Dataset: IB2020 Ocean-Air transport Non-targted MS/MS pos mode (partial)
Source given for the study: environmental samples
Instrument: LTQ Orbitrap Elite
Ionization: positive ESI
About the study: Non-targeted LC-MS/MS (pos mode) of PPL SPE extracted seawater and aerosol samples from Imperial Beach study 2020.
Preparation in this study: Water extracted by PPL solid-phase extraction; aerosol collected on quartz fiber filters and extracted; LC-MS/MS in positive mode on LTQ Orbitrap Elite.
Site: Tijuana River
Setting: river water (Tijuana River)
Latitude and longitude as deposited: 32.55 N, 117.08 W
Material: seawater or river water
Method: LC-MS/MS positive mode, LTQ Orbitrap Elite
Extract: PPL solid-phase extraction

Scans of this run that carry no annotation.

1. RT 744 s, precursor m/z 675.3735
mass = np.array([435.285, 555.423, 675.370])
ab = np.array([1, 3, 100])

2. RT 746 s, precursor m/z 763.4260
mass = np.array([167.979, 361.208, 385.175, 386.179, 399.191, 400.194, 509.031, 643.466, 763.422])
ab = np.array([1, 1, 1, 1, 1, 2, 1, 2, 100])

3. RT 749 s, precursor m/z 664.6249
mass = np.array([309.278, 310.281, 311.293, 312.297, 423.275, 578.462])
ab = np.array([85, 74, 100, 83, 4, 4])

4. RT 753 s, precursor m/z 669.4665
mass = np.array([669.464, 669.563, 669.605, 669.965])
ab = np.array([100, 3, 3, 95])

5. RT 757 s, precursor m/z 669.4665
mass = np.array([312.297, 313.300, 669.462])
ab = np.array([1, 1, 100])

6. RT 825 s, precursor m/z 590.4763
mass = np.array([54.895, 123.988, 126.095, 130.834, 224.022, 255.905, 282.209, 312.098, 348.250, 451.704, 459.412, 469.348, 590.479])
ab = np.array([3, 3, 3, 5, 6, 4, 4, 4, 25, 4, 6, 8, 100])
